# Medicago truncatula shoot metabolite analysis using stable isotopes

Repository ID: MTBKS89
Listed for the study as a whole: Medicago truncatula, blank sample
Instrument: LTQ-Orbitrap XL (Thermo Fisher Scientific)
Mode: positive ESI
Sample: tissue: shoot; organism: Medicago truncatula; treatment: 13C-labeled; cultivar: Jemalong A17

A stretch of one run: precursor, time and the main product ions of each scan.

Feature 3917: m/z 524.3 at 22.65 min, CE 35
220.2=100
387.1=81
221.1=63
219.1=56
388.0=50
506.3=44
479.3=35
386.3=32
492.2=31
202.1=31
491.3=29
203.2=29
201.2=26
505.4=25
222.1=18
339.3=17
478.3=15
389.1=14
393.4=13
515.2=12
338.3=11
356.0=10
218.3=10
480.4=10
335.2=10
357.1=9
340.2=8
493.3=8

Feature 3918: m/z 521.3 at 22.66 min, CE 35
503.3=100
385.0=87
218.1=60
353.4=55
502.3=53
488.4=47
489.4=47
384.0=46
219.1=38
386.1=37
458.3=36
217.1=30
477.4=25
476.4=24
354.3=19
200.1=17
457.3=16
216.1=16
383.0=16
475.5=15
459.3=15
201.2=15
487.4=15
387.0=14
416.5=13
199.3=13
352.2=11
220.1=9

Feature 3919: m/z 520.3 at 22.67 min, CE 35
502.1=100
352.2=77
488.3=63
384.1=54
353.2=47
217.2=40
487.3=37
383.1=34
475.2=34
476.1=30
218.1=27
351.4=25
200.1=25
373.3=23
219.2=23
474.2=19
385.1=18
354.3=18
456.6=17
216.1=17
503.6=14
220.3=13
335.1=13
457.6=13
355.4=13
199.3=13
371.2=11
458.3=10

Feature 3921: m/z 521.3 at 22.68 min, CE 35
386.0=100
219.2=75
387.1=65
220.1=61
385.0=49
218.2=44
201.2=27
221.1=24
202.2=23
388.0=16
200.2=15
504.3=12
217.2=11
356.1=9
505.3=8
355.2=8
203.2=7
477.4=6
354.3=6
337.2=5
503.6=5
338.3=5
491.3=4
489.4=4
368.6=4
506.5=4
384.2=4
367.5=3

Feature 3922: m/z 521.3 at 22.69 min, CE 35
219.1=100
504.3=94
386.1=62
490.4=58
477.3=55
385.2=51
218.1=49
384.5=45
489.3=40
354.3=38
220.2=33
353.3=32
503.4=29
459.3=29
201.2=28
387.0=28
478.3=27
221.1=25
202.2=24
217.4=23
200.2=20
513.0=14
355.3=12
388.1=11
319.1=11
488.2=11
476.3=10
378.7=10

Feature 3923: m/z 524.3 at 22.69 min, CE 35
387.1=100
220.1=94
506.3=86
492.4=78
219.1=73
479.2=60
388.1=58
221.1=51
491.4=42
202.3=41
335.2=38
393.4=32
505.5=30
201.3=26
478.1=26
203.3=22
386.3=20
339.2=19
356.3=19
480.3=19
338.1=18
357.1=16
355.4=15
385.3=14
514.6=13
333.3=12
507.4=12
389.1=12

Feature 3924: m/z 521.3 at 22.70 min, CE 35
353.3=100
503.3=77
489.4=62
488.4=60
352.3=56
385.1=52
218.1=52
217.2=49
354.3=47
502.4=41
219.1=40
220.1=35
384.1=34
386.0=29
476.3=24
200.2=20
475.3=19
458.5=16
383.0=16
504.6=15
201.3=15
199.3=14
477.3=14
221.2=12
202.4=11
444.9=10
487.5=9
336.4=9

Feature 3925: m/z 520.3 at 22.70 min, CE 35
352.3=100
502.1=100
353.2=92
488.4=58
384.2=57
218.1=52
487.1=43
217.1=37
503.2=34
475.3=31
354.2=26
511.0=25
351.4=24
383.3=22
385.0=22
219.0=20
474.6=20
220.2=17
200.2=17
216.2=16
476.2=15
372.3=13
399.5=13
504.1=13
489.7=13
199.3=10
464.3=10
473.4=10

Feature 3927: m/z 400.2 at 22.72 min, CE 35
383.1=100
384.1=31
146.9=19
255.1=16
382.3=15
236.9=14
129.1=10
365.2=9
256.0=5
238.1=5
254.4=4
338.1=4
366.1=4
347.0=3
339.3=3
364.5=3
348.1=2
385.3=2
392.4=2
370.3=2
357.2=2
346.3=2
369.4=2
148.0=2
127.1=1
355.2=1
356.3=1
131.0=1

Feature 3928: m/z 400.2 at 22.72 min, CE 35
383.0=100
382.0=16
255.0=12
237.1=10
147.0=8
355.3=8
365.2=7
129.1=6
338.3=5
369.3=4
391.4=4
392.5=4
368.4=4
364.4=4
384.2=3
337.2=3
347.1=3
356.3=3
254.2=3
236.1=2
357.2=2
345.2=2
352.9=2
360.4=2
312.4=2
325.3=2
327.5=2
233.3=2

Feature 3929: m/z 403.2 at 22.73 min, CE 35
385.1=100
384.4=40
257.1=19
239.1=15
367.1=13
393.5=10
357.3=9
129.1=9
371.2=8
358.4=8
370.2=7
340.2=7
387.2=7
383.5=7
256.2=6
147.1=6
179.3=6
386.2=5
321.4=5
349.1=5
247.2=5
356.5=5
327.2=4
369.5=4
330.5=4
394.6=4
238.1=4
341.3=4

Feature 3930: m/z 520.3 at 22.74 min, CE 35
504.3=100
354.2=65
219.1=56
353.3=54
386.0=53
490.3=50
384.7=45
220.2=43
503.5=43
218.0=33
477.2=33
201.2=31
505.3=30
489.3=26
200.1=25
476.2=23
385.3=22
513.1=17
217.0=16
438.0=15
478.4=14
202.2=14
491.5=14
465.6=12
387.0=12
426.4=10
460.4=9
221.2=9

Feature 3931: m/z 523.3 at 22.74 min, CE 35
505.2=100
478.3=55
219.2=47
387.1=46
220.2=44
491.5=37
386.0=29
490.3=23
355.3=21
514.3=21
201.2=19
460.1=19
506.0=19
461.5=18
354.3=17
202.2=16
221.1=16
477.0=15
388.1=13
492.5=12
385.4=12
479.4=10
356.2=8
508.0=8
487.3=8
200.1=8
501.5=8
203.3=8

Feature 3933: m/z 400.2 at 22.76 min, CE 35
383.1=100
384.0=42
255.0=19
382.4=19
236.9=17
365.0=11
146.9=11
256.2=10
238.0=7
129.2=7
366.0=6
347.1=6
338.2=4
339.2=4
348.1=3
385.2=2
132.0=1
219.3=1
127.1=1

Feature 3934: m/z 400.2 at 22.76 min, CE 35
383.1=100
382.3=41
237.0=14
365.1=10
255.2=9
254.4=7
347.1=5
129.1=5
147.0=5
381.5=4
356.2=4
364.5=4
369.2=4
338.3=4
236.2=4
384.5=4
233.3=3
355.2=3
346.2=3
368.4=3
337.6=3
383.8=3
218.9=2
392.2=2
131.3=2
350.4=2
363.5=2
317.4=2

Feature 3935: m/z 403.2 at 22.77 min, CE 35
385.1=100
384.2=25
239.1=11
257.2=10
367.1=9
370.3=7
358.3=6
371.2=6
386.4=5
394.1=5
340.3=4
147.0=4
256.4=4
357.2=4
179.3=4
393.4=4
366.0=3
238.2=3
348.5=3
339.4=3
378.2=3
356.5=3
359.2=3
279.1=2
341.2=2
349.3=2
338.6=2
374.9=2

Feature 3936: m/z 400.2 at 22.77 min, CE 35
381.8=100
236.0=16
254.0=11
364.2=9
346.3=5
390.5=4
253.3=4
146.9=4
234.9=4
232.3=4
363.3=3
383.2=3
345.6=3
337.3=3
354.3=3
218.0=3
391.4=2
355.3=2
380.4=2
368.5=2
129.0=2
231.2=2
384.2=2
233.3=2
338.4=2
356.3=2
302.3=2
379.1=2

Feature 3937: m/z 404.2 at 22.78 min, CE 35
386.1=100
385.1=24
341.1=20
367.9=10
359.2=10
323.0=8
372.2=6
240.1=6
258.1=6
395.3=5
371.3=5
350.2=5
387.0=5
394.5=5
239.1=4
358.3=4
147.1=4
360.3=4
332.4=4
387.7=4
369.1=4
339.1=3
129.1=3
278.7=3
344.6=3
388.6=3
373.8=3
257.3=3

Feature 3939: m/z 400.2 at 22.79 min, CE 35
383.1=100
384.1=40
255.0=17
382.5=13
237.0=13
365.1=11
256.0=8
238.1=7
147.0=6
366.1=5
347.1=5
129.1=4
338.2=4
236.3=3
339.2=3
348.2=3
127.1=1
218.9=1
364.4=1
131.1=1

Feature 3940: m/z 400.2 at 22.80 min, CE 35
383.0=100
382.1=24
255.1=12
233.2=12
356.2=9
237.2=9
365.0=8
232.2=6
391.9=5
368.3=5
338.2=4
355.3=4
236.4=4
384.1=4
347.2=4
209.2=4
146.9=3
357.3=3
129.2=2
378.7=2
337.2=2
369.3=2
364.0=2
385.2=2
346.5=2
191.2=2
327.4=2
381.4=2

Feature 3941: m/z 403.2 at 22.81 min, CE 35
385.1=100
384.2=45
239.2=12
257.2=10
367.1=10
238.6=7
349.0=7
371.3=6
340.2=6
147.0=6
256.2=5
129.1=5
394.1=4
357.0=4
331.3=3
358.1=3
304.4=3
370.3=3
366.2=2
132.0=2
369.4=2
221.1=2
339.2=2
133.1=2
393.3=2
359.2=2
380.5=2
343.4=2

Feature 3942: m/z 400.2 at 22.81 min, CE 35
382.1=100
381.3=36
232.2=18
254.1=15
236.2=14
364.0=13
355.5=12
346.0=11
231.2=7
147.1=7
235.5=7
233.2=6
354.4=6
337.2=5
391.4=5
367.4=5
353.4=5
338.2=4
129.0=4
209.2=4
339.4=3
390.7=3
383.0=3
362.9=3
302.3=3
368.1=2
309.6=2
131.0=2

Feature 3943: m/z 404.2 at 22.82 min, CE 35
386.1=100
385.4=21
341.2=21
359.2=13
387.8=10
367.7=9
240.1=9
371.3=8
258.1=8
394.7=8
360.3=8
372.2=7
349.9=7
239.1=7
322.8=6
147.1=6
387.2=5
358.2=4
264.2=4
395.4=4
351.0=4
342.5=4
361.2=4
257.2=3
195.3=3
238.4=3
255.2=3
221.7=3

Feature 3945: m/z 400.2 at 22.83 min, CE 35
383.1=100
384.0=59
382.4=18
255.1=16
237.0=13
364.9=12
238.1=12
256.2=11
366.1=7
146.9=6
347.2=6
129.0=4
348.0=3
339.2=3
254.2=3
338.2=2
346.5=2
236.1=1
219.1=1
356.5=1
357.4=1
220.1=1
131.1=1
127.1=1

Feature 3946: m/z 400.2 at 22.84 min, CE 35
383.2=100
382.2=31
233.2=14
364.9=13
237.0=12
356.2=11
232.3=11
255.0=10
369.1=7
355.1=7
357.4=6
347.0=6
391.5=6
368.3=5
384.3=5
338.2=4
367.4=4
129.0=4
329.4=3
302.5=3
253.6=2
350.6=2
392.3=2
339.2=2
191.0=2
293.3=2
146.8=2
340.3=2

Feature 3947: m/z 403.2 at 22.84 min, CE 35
385.0=100
384.2=23
257.2=17
239.1=15
367.2=10
348.9=8
358.1=7
366.4=5
238.2=4
340.3=4
147.1=4
370.1=4
383.5=3
357.2=3
256.1=3
339.4=3
132.1=3
129.1=2
371.2=2
221.1=2
393.9=2
304.1=2
359.0=2
242.0=2
331.3=2
133.0=2
341.3=1
387.2=1

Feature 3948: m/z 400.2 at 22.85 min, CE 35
382.1=100
381.3=38
236.0=18
254.0=18
232.2=17
364.0=11
355.2=10
346.3=7
354.4=7
367.2=7
231.2=7
356.4=5
311.2=5
129.1=5
345.5=5
337.3=5
209.2=4
368.3=4
253.1=4
234.8=3
358.8=3
218.0=3
233.3=3
363.2=3
191.2=3
391.5=3
383.2=3
338.3=3

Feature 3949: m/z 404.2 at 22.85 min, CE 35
386.1=100
341.1=29
359.2=28
371.1=16
385.5=14
240.2=13
368.1=10
358.3=9
360.1=9
258.1=8
387.2=7
323.4=6
353.4=5
305.2=5
331.4=5
394.6=5
239.1=4
315.3=4
338.7=4
372.0=3
349.8=3
342.3=3
263.2=3
392.2=3
361.2=3
350.8=3
314.6=3
241.2=3

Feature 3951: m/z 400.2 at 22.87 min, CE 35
383.0=100
384.1=47
255.1=15
237.0=14
365.0=11
256.0=9
238.2=9
366.0=7
147.0=6
346.9=6
348.1=5
129.0=3
339.2=3
338.2=2
254.1=2
357.2=2
364.3=2
356.2=1
218.9=1
127.0=1

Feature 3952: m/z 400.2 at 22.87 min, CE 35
383.2=100
382.3=70
236.9=24
365.2=20
356.2=20
255.1=16
232.2=8
233.2=8
368.3=8
369.2=8
347.3=7
367.4=6
354.6=6
355.3=6
357.1=6
254.0=5
129.1=5
391.5=5
346.5=4
338.2=4
147.0=4
209.1=4
313.2=4
384.4=4
337.1=3
339.2=3
377.0=3
378.0=3

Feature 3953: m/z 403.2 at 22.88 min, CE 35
385.2=100
384.4=55
358.2=31
370.2=28
357.3=22
239.1=16
371.3=15
367.0=15
257.1=12
359.3=10
369.1=9
339.4=9
348.9=9
366.3=7
393.9=7
312.5=6
387.1=6
368.0=6
386.1=6
375.5=6
256.3=6
380.1=6
314.4=5
238.2=5
147.0=5
356.3=5
322.4=5
340.3=5

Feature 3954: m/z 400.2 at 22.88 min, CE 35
382.1=100
381.3=52
254.1=16
236.1=15
355.2=14
354.4=11
364.3=10
232.3=9
363.7=8
346.0=7
253.2=6
356.2=6
367.3=6
129.0=6
337.2=6
235.4=6
311.2=6
368.3=5
147.1=4
292.2=4
231.2=4
338.4=4
366.3=3
312.2=3
233.3=3
310.2=3
345.3=3
329.6=3

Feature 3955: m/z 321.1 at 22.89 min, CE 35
182.0=100
302.9=21
164.1=4
301.9=1
304.2=1

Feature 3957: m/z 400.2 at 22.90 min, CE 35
383.0=100
384.0=49
237.1=15
255.1=12
256.1=10
238.1=10
365.3=9
366.0=7
347.1=6
147.0=5
357.2=5
348.1=5
129.0=5
356.0=4
364.6=4
339.2=4
369.3=3
385.3=3
370.3=2
338.3=2
358.3=2
368.3=2
254.3=2
329.9=2
371.2=2
236.2=2
218.9=1
220.1=1

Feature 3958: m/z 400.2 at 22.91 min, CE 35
383.1=100
382.3=41
356.2=18
237.1=18
364.9=18
368.3=12
255.2=10
369.3=9
355.2=7
357.3=6
147.1=6
129.1=5
367.3=4
233.3=4
236.0=4
254.3=4
347.2=4
337.3=3
391.9=3
313.1=3
384.2=3
329.2=3
338.3=3
339.3=3
346.5=3
366.0=3
373.5=2
391.3=2

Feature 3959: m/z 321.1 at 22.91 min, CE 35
182.0=100
303.0=20
164.1=4
304.3=1

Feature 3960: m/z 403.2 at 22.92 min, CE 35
385.2=100
384.6=66
370.2=39
358.2=36
369.3=20
367.3=18
257.0=17
371.2=15
238.5=14
357.2=12
383.6=12
340.2=12
239.3=11
393.6=9
312.1=9
349.1=8
368.2=8
314.2=7
386.3=7
147.0=6
366.4=6
348.5=6
339.3=6
352.4=5
382.3=5
256.3=5
356.2=5
388.3=5

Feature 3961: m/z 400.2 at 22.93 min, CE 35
382.1=100
381.4=49
355.3=29
254.0=20
364.1=19
354.3=18
236.1=18
367.1=16
337.2=12
356.2=12
368.3=11
311.3=9
383.4=8
345.8=8
232.3=7
235.4=7
359.2=6
310.7=6
364.8=6
366.1=6
353.3=6
391.2=5
217.2=5
390.5=5
147.1=5
385.2=5
338.2=5
369.4=5

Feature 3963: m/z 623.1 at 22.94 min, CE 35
271.1=100
447.1=21
272.1=15
448.2=5

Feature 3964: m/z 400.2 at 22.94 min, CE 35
384.1=100
369.2=30
383.3=26
357.2=22
238.2=12
256.2=11
339.1=11
366.1=10
368.2=8
367.1=8
370.2=8
385.2=7
356.2=6
347.7=5
255.4=5
237.2=5
392.6=5
358.3=4
393.3=4
340.1=4
374.4=4
348.4=3
349.1=3
146.9=3
373.1=3
314.2=3
365.4=2
129.1=2

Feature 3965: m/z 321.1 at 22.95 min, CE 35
182.1=100
303.0=21
164.1=3
288.3=2
292.2=2
171.1=1
276.3=1
291.3=1
304.2=1
312.0=1
275.2=1

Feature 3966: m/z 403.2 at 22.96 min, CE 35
385.3=100
384.6=75
358.3=27
370.3=27
371.1=22
257.1=21
369.2=19
368.0=19
393.9=17
367.2=17
350.1=14
386.1=14
239.2=14
348.9=11
238.1=10
340.2=9
375.4=9
388.1=9
352.3=8
147.0=8
359.3=6
374.4=6
341.2=6
314.0=5
329.2=5
357.3=5
394.8=5
366.4=5

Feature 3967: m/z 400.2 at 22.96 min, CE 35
383.1=100
382.4=31
368.3=20
356.2=15
384.1=15
237.2=14
365.1=14
255.1=12
369.4=12
366.0=10
355.2=10
392.0=10
357.3=10
373.2=8
385.0=6
147.1=6
364.4=5
236.4=5
338.3=5
380.8=5
337.2=4
347.0=4
351.2=4
328.5=4
253.8=4
137.2=4
233.3=4
218.2=4

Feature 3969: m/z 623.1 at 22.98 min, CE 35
271.1=100
447.2=21
272.2=15
448.2=5

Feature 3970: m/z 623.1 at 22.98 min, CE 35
271.1=100
272.1=49
447.1=18
448.2=17
606.3=1
605.2=1

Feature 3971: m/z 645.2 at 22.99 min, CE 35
283.2=100
284.2=75
282.2=74
464.2=28
281.3=26
463.3=23
285.2=22
465.3=12
375.3=8
627.4=5
469.1=4
626.4=4
286.3=4
600.4=3
599.3=2
466.3=2
629.2=2
612.8=2
635.7=2
601.4=2
357.2=2
609.2=2
598.2=2
280.2=2
462.2=1
582.3=1
478.6=1
455.4=1

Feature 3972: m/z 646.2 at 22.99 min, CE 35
284.2=100
283.2=88
285.2=46
282.1=34
465.3=27
464.3=19
286.3=9
466.3=9
628.4=5
463.6=4
627.3=3
600.2=3
601.4=2
613.9=2
469.3=1
570.2=1
610.2=1
467.3=1
302.4=1
376.3=1
613.1=1
584.4=1
375.2=1

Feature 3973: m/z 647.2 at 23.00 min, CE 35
284.3=100
285.2=69
283.2=48
465.3=27
466.3=23
286.3=19
629.3=12
467.4=7
615.4=5
601.3=3
282.2=3
614.6=3
628.2=2
602.3=2
464.3=2
556.1=2
585.4=2
611.6=1
455.4=1
603.3=1
549.4=1
376.9=1
610.7=1

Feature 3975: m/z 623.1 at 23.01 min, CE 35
271.2=100
447.2=21
272.1=17
448.2=4
604.4=2
605.2=2
578.3=1
603.4=1
274.2=1

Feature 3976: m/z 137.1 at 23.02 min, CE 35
90.0=100
95.1=7
120.0=6
81.0=5
118.9=4
91.0=4
109.1=4
125.1=2
116.1=1

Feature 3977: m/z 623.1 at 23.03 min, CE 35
271.1=100
272.1=91
448.2=32
447.2=15
606.4=5
578.4=4
605.3=4
579.5=4
561.3=3
560.6=2
580.2=1
577.6=1
274.3=1
488.0=1
479.6=1
